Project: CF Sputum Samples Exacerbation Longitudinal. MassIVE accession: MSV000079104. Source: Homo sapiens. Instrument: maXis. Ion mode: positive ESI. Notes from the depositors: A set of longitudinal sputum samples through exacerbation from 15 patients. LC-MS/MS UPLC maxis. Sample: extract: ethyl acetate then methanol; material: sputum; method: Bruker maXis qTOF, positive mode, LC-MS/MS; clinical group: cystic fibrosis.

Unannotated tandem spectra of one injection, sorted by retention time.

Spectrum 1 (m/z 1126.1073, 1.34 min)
- High: 188.071, 205.100
- Mid: 117.058, 118.067, 144.084, 146.060, 170.056, 189.076, 190.102, 203.057, 205.058, 206.107, 207.105, 209.081, 249.065, 413.164, 550.340, 552.457, 865.591, 871.627, 922.016, 923.044, 944.003, 944.959, 945.046, 964.917, 980.247, 992.949

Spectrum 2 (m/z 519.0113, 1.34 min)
- High: 185.133, 187.072, 188.067, 226.018, 327.107, 351.381, 383.066, 397.705, 402.198, 407.827, 411.458, 413.702, 415.161, 424.482, 429.314, 441.301, 442.995, 444.178, 445.866, 451.498, 456.739, 464.470, 465.311, 470.529, 498.504, 498.985, 500.249, 508.212

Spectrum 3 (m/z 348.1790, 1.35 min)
- High: 101.075, 110.071, 110.085, 126.056, 138.048, 144.066, 156.075, 166.938, 189.089, 225.098, 242.070, 260.864, 268.854, 268.909, 269.925, 274.890, 290.086, 329.888
- Mid: 173.130, 174.111, 176.028, 186.911, 197.126, 215.881, 231.934, 246.869, 252.915, 296.919

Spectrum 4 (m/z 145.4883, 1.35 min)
- High: 88.954, 91.058, 106.965, 115.053, 116.048, 117.061, 117.945, 118.068, 120.083, 125.972, 133.979, 134.944, 135.978, 142.065, 142.987, 143.078
- Mid: 85.966, 97.958, 102.094, 103.052, 107.056, 110.979, 120.944, 122.019, 129.071, 132.962, 138.957, 143.034

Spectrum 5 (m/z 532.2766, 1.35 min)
- High: 102.078, 159.077, 164.068, 188.077, 202.130, 215.145, 216.098, 225.119, 229.120, 244.092, 253.096, 263.067, 281.901, 283.960, 325.188, 337.889, 383.195, 393.714, 404.336, 427.016, 431.415, 432.834, 433.165, 434.168, 444.946, 445.874, 472.963, 493.877

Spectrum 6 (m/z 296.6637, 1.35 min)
- High: 97.956, 110.098, 137.075, 141.018, 147.113, 163.022, 170.989, 173.134, 184.116, 188.140, 189.056, 197.125, 198.082, 201.132, 201.918, 202.054, 211.072, 211.934, 213.095, 215.107, 224.916, 234.899, 238.074, 253.121, 269.922, 278.919, 279.108, 294.114

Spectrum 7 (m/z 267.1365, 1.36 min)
- High: 120.082, 121.084
- Mid: 97.988, 105.953, 107.050, 107.076, 118.064, 118.952, 124.039, 124.061, 127.085, 129.100, 131.069, 136.948, 137.067, 140.006, 166.085, 170.958, 171.961, 180.970, 188.069, 197.105, 202.934, 222.119, 230.931, 231.933, 243.103, 246.907

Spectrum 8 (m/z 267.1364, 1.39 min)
- High: 120.081, 132.081, 134.945, 221.932
- Mid: 119.067, 121.995, 122.034, 129.103, 131.089, 147.994, 149.064, 153.053, 158.899, 169.937, 176.900, 181.040, 182.070, 184.073, 194.910, 198.928, 211.025, 211.083, 212.030, 214.133, 230.931, 240.926, 242.055, 249.936

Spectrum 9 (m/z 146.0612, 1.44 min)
- High: 88.951, 91.054, 97.956, 106.965, 115.969, 116.934, 117.061, 118.063, 120.940, 124.974, 130.039, 133.981, 134.946, 134.985, 142.987, 143.073
- Mid: 95.084, 98.039, 116.057, 119.072, 126.968, 134.128, 138.951
- Low: 122.098

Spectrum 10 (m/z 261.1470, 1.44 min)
- High: 107.049, 114.056, 118.066, 124.052, 124.974, 127.946, 130.048, 131.089, 133.978, 134.098, 140.002, 142.055, 142.996, 148.035, 157.080, 158.019, 161.084, 170.950, 176.083, 181.984, 182.987, 184.963, 214.939, 216.941, 217.950, 218.932, 236.947, 244.935

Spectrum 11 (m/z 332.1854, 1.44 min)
- High: 118.083, 130.067, 130.086, 136.064, 142.067, 142.089, 152.072, 154.049, 162.007, 174.901, 187.109, 214.046, 215.101, 219.997, 227.985, 228.927, 232.109, 242.920, 247.072, 249.059, 255.893, 263.886, 270.927, 274.902, 281.898, 282.089, 300.905, 308.910

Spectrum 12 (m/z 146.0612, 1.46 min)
- High: 89.951, 91.055, 97.962, 98.957, 115.053, 115.969, 116.048, 116.933, 117.061, 118.068, 124.973, 129.051, 133.981, 134.943, 136.945, 138.935, 138.957, 142.989
- Mid: 143.044

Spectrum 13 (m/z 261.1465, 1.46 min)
- High: 103.046, 105.074, 108.044, 110.071, 115.030, 115.090, 115.969, 116.929, 122.995, 130.050, 130.068, 132.976, 142.983, 143.072, 174.063, 182.983, 183.048, 186.933, 190.918, 192.948, 200.945, 222.938, 234.952, 234.983, 236.949, 242.904, 246.915, 252.958

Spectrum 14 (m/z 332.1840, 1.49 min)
- High: 136.113, 139.050, 155.084, 159.097, 166.055, 179.080, 187.113, 191.078, 199.056, 200.946, 218.068, 226.998, 231.890, 238.888, 242.909, 242.941, 254.875, 256.970, 269.071, 269.920, 272.897, 287.179, 290.898, 292.907, 295.198, 299.910, 310.300, 324.130

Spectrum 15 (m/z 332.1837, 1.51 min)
- High: 127.051, 133.036, 143.115, 163.146, 183.078, 187.109, 201.127, 213.100, 228.089, 232.907, 233.104, 239.092, 239.159, 243.044, 251.108, 255.108, 260.914, 264.114, 268.153, 272.893, 276.907, 286.966, 289.909, 290.901, 296.881, 299.903, 300.034, 302.913

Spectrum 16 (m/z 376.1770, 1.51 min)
- High: 110.059, 115.051, 140.006, 141.063, 143.118, 147.078, 152.061, 157.065, 181.058, 182.070, 186.020, 201.141, 217.086, 259.904, 281.105, 281.908, 291.906, 294.903, 296.905, 299.362, 299.907, 315.914, 317.007, 323.139, 332.863, 333.004, 338.877, 362.889

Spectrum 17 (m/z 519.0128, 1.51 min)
- High: 155.089, 248.137, 259.089, 260.126, 277.117, 285.155, 291.108, 299.204, 309.078, 316.197, 359.893, 388.880, 389.728, 393.904, 395.481, 406.893, 407.323, 420.367, 436.049, 436.822, 438.775, 442.488, 443.168, 450.192, 456.837, 475.819, 476.410, 498.498

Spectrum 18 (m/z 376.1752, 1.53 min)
- High: 110.060, 132.103, 140.051, 141.068, 143.123, 157.065, 181.061, 185.027, 189.072, 200.065, 201.127, 210.026, 217.084, 261.108, 274.898, 281.060, 295.207, 301.864, 304.897, 310.924, 311.918, 312.920, 330.409, 331.224, 341.145, 356.885, 357.879, 370.055

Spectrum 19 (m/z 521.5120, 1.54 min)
- High: 118.978, 234.126, 258.177, 260.141, 262.151, 362.169, 372.140, 379.847, 384.333, 386.478, 407.199, 407.833, 414.107, 420.841, 425.832, 440.870, 442.510, 443.147, 446.879, 451.476, 451.509, 452.500, 454.424, 454.997, 462.307, 498.498, 507.496, 511.259

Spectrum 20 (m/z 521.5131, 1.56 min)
- High: 226.126, 242.077, 243.134, 267.212, 306.912, 327.867, 376.975, 386.472, 393.840, 395.483, 395.988, 396.935, 424.471, 434.683, 442.491, 446.056, 451.497, 451.904, 463.013, 474.734, 474.832, 483.276, 498.492, 498.977, 502.994, 507.230, 507.506, 508.034

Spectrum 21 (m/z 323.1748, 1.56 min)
- High: 109.102, 113.071, 120.079, 129.104, 141.072, 166.088, 177.091, 185.052, 198.962, 201.059, 207.992, 213.036, 221.162, 231.939, 234.934, 243.114, 244.117, 256.198, 262.877, 289.125, 290.896, 291.910, 298.007, 299.907, 300.910, 301.985, 306.147, 318.910

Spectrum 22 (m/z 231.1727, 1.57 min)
- High: 110.071, 114.052, 124.076, 132.069, 132.905, 134.943, 145.898, 150.020, 156.936, 158.935, 163.941, 165.089, 168.928, 171.964, 172.050, 174.947, 177.918, 178.989, 182.938, 182.987, 186.939, 190.902, 195.918, 199.930, 200.948, 211.949, 212.919, 215.957

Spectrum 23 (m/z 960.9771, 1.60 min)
- High: 337.273, 338.276, 374.845, 442.502, 656.764, 719.905, 727.846, 728.754, 741.737, 744.710, 753.016, 767.023, 777.736, 789.950, 796.626, 820.221, 894.311, 914.192, 940.970, 958.018, 960.977
- Mid: 566.836, 595.111, 722.251, 826.360, 849.083, 878.757, 959.043

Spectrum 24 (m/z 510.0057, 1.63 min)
- High: 126.053, 167.950, 342.993, 345.119, 356.830, 360.920, 363.272, 364.111, 367.872, 377.806, 388.897, 392.814, 394.188, 400.372, 420.914, 425.060, 429.000, 443.162, 444.870, 455.541, 460.336, 463.159, 470.361, 470.805, 470.844, 500.120, 507.271, 507.324

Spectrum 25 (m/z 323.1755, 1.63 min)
- High: 113.072, 120.082, 121.082, 164.032, 166.088, 171.080, 193.094, 199.111, 214.920, 225.905, 226.941, 230.934, 235.044, 237.068, 243.115, 252.915, 255.120, 260.145, 265.156, 266.061, 269.920, 288.874, 289.122, 297.928, 300.901, 306.135, 307.889, 320.657

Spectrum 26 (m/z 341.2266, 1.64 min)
- High: 110.073, 263.184
- Mid: 212.147, 231.099, 235.150, 237.180, 250.134, 251.111, 252.149, 254.189, 256.093, 256.202, 269.919, 271.910, 276.171, 276.909, 280.893, 290.909, 292.924, 294.928, 296.922, 297.196, 301.905, 306.874, 319.729, 320.884, 325.870, 339.244

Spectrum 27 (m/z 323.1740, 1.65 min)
- High: 110.071, 111.033, 113.073, 120.084, 129.102, 130.118, 143.096, 152.949, 166.087, 175.112, 180.953, 213.955, 215.069, 219.077, 229.080, 243.113, 244.171, 256.970, 258.908, 260.141, 266.003, 271.055, 281.073, 289.124, 290.120, 305.947, 307.146, 319.151

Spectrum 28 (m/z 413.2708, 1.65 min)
- High: 110.075, 136.076, 220.098, 244.059, 263.884, 269.115, 270.999, 272.883, 274.895, 275.896, 276.064, 292.909, 302.985, 310.926, 314.867, 315.909, 316.852, 321.046, 328.891, 334.865, 335.883, 344.321, 350.882, 352.871, 368.885, 370.884, 378.143, 388.902

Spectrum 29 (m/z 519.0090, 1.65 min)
- High: 240.991, 251.092, 259.112, 290.901, 342.061, 349.998, 355.211, 375.851, 386.255, 386.677, 409.865, 416.033, 419.886, 424.484, 426.296, 427.835, 440.407, 448.867, 451.490, 462.696, 466.849, 476.827, 477.153, 478.980, 488.355, 494.833, 498.502, 499.016

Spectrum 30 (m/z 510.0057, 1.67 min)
- High: 186.079, 265.043, 269.158, 295.217, 308.914, 338.972, 368.824, 370.151, 388.883, 390.730, 409.857, 412.887, 413.305, 416.832, 426.847, 428.518, 432.739, 450.352, 451.519, 461.909, 462.829, 464.539, 471.203, 471.250, 476.818, 499.185, 507.992, 508.247

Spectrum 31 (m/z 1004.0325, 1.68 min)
- High: 944.003
- Mid: 140.143, 203.065, 362.953, 386.239, 477.840, 519.019, 616.912, 738.710, 805.989, 807.040, 815.656, 825.919, 848.956, 862.362, 864.667, 864.860, 902.657, 908.946, 912.874, 944.116, 944.997, 945.744, 945.976, 946.037, 949.867, 950.296, 952.869

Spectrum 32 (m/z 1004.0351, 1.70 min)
- High: 357.048, 944.005, 945.011
- Mid: 327.777, 381.113, 384.184, 385.250, 529.019, 714.501, 715.757, 744.825, 764.699, 815.975, 822.297, 822.942, 829.991, 851.869, 863.228, 877.188, 918.433, 923.724, 926.290, 930.383, 944.483, 945.982, 949.726, 957.925, 964.014

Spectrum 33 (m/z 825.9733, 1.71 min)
- High: 825.968
- Mid: 229.147, 299.152, 413.253, 417.715, 434.206, 456.148, 580.760, 580.808, 621.617, 625.090, 626.768, 634.730, 638.456, 664.919, 665.001, 684.396, 692.165, 704.413, 712.029, 738.013, 764.434, 766.687, 800.360, 821.983, 823.039, 823.342, 824.336

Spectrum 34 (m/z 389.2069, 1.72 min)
- High: 102.058, 116.091, 122.067, 129.069, 141.103, 149.024, 169.066, 170.966, 182.935, 197.133, 202.045, 218.021, 228.033, 236.902, 242.154, 252.906, 266.900, 275.952, 286.892, 300.889, 301.971, 320.892, 322.384, 324.120, 326.212, 327.896, 329.910
- Mid: 215.948

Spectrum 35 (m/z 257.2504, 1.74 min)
- High: 108.996, 124.974, 138.960, 140.919, 142.989, 143.022, 147.008, 163.910, 200.926, 202.918, 204.932, 206.025, 212.923, 213.053, 213.938, 216.930, 218.935, 230.934, 231.941, 235.935, 236.951, 254.956
- Mid: 110.977, 122.058, 134.945, 136.008, 140.965, 195.026

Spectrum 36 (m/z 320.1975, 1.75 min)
- High: 110.077, 129.103, 154.960, 180.947, 183.149, 191.067, 222.935, 233.925, 239.109, 242.907, 243.907, 244.167, 248.176, 251.111, 252.906, 254.867, 260.953, 263.871, 264.091, 269.923, 271.104, 279.935, 282.042, 287.105, 293.938, 296.920, 302.902, 311.153

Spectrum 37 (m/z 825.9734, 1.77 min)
- High: 294.909, 363.196, 586.689, 662.371, 725.673, 825.975
- Mid: 297.169, 336.708, 413.245, 455.227, 458.941, 474.314, 562.787, 624.036, 637.712, 642.016, 642.672, 644.040, 645.708, 702.413, 704.408, 705.740, 717.078, 766.979, 809.008, 809.801, 822.018, 822.326

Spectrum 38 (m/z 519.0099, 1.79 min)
- High: 277.123, 313.115, 318.160, 318.860, 322.906, 330.883, 345.145, 353.952, 358.045, 380.810, 395.485, 400.344, 404.969, 413.136, 431.130, 433.368, 438.842, 442.489, 451.983, 454.017, 474.297, 475.831, 480.500, 489.491, 498.495, 507.499, 508.000, 517.308

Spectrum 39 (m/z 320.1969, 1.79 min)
- High: 130.091, 142.058, 143.122, 170.963, 178.120, 194.907, 198.084, 212.926, 218.062, 221.097, 225.908, 226.965, 230.933, 232.961, 234.906, 239.945, 242.906, 244.169, 251.907, 260.913, 262.923, 275.093, 276.910, 276.937, 280.823, 290.901, 306.088, 310.132

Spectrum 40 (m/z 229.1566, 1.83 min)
- High: 110.068, 114.031, 116.071, 128.940, 131.021, 134.944, 140.959, 146.921, 152.945, 153.107, 157.977, 158.969, 163.913, 164.905, 164.926, 169.945, 170.963, 171.966, 173.932, 175.036, 176.980, 178.912, 181.027, 191.940, 192.972, 194.906, 200.948, 207.912

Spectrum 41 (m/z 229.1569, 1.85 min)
- High: 110.072, 116.071, 139.017, 140.068, 173.935, 178.911, 183.930, 200.950, 210.084, 212.919
- Mid: 99.954, 100.931, 120.053, 120.951, 123.034, 124.010, 124.978, 128.936, 138.937, 144.076, 156.032, 164.926, 167.020, 174.933, 186.963, 191.114, 191.936, 217.087

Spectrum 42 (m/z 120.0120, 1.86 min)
- High: 106.065, 116.939

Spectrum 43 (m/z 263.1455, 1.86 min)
- High: 162.006, 226.938, 228.921, 244.937
- Mid: 107.943, 110.074, 143.022, 152.955, 154.935, 159.102, 159.120, 160.990, 164.055, 168.071, 172.967, 173.968, 182.016, 185.041, 189.924, 190.152, 195.903, 196.932, 199.963, 200.924, 230.925, 232.931, 236.953, 249.197

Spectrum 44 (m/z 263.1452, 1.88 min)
- High: 110.075, 119.052, 134.946, 142.986, 154.079, 160.993, 169.986, 170.968, 171.083, 175.977, 177.902, 178.920, 180.115, 182.983, 183.948, 185.049, 193.950, 194.919, 198.936, 199.044, 200.926, 203.031, 204.932, 216.956, 219.935, 226.926, 229.916, 255.959

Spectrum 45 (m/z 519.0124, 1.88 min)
- High: 244.134, 291.084, 293.933, 299.135, 316.121, 380.651, 383.884, 388.189, 388.895, 403.017, 411.479, 413.354, 419.878, 424.667, 425.352, 436.498, 442.004, 443.075, 452.009, 459.478, 460.712, 477.244, 498.493, 498.523, 498.581, 507.506, 507.986, 517.310

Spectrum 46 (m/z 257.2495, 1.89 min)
- High: 97.960, 97.992, 109.106, 110.073, 111.010, 133.981, 134.942, 151.004, 165.007, 173.914, 176.897, 182.906, 196.882, 200.930, 203.940, 203.982, 204.022, 204.932, 210.942, 215.945, 216.932, 217.921, 218.927, 229.011, 234.940, 236.952, 238.922, 246.922

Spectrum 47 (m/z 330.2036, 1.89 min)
- High: 110.071, 117.999, 121.102, 174.061, 217.120, 224.039, 229.163, 231.987, 236.030, 236.910, 240.923, 241.108, 248.008, 250.931, 251.929, 261.919, 267.111, 267.921, 272.891, 273.106, 284.863, 288.931, 292.924, 294.927, 299.900, 309.904, 312.910, 313.224

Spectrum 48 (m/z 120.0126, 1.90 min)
- High: 116.934
- Mid: 102.872

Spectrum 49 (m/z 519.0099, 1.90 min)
- High: 132.105, 227.118, 281.911, 326.183, 328.048, 333.895, 366.858, 371.907, 387.818, 388.872, 392.850, 393.485, 404.492, 414.301, 418.069, 424.478, 426.940, 436.801, 441.928, 446.017, 447.348, 451.324, 459.530, 474.236, 478.972, 480.977, 498.491, 517.361

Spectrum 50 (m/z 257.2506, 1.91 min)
- High: 133.980, 135.116, 141.106, 171.067, 179.965, 194.910, 199.923, 200.928, 213.925, 218.941, 236.952, 252.952
- Mid: 124.975, 129.028, 158.100, 168.074, 179.997, 183.915, 193.911, 195.922, 199.052, 227.106, 230.928, 237.946, 239.939, 241.009, 241.921, 246.178

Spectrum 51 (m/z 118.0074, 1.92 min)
- High: 92.052, 101.033, 115.947
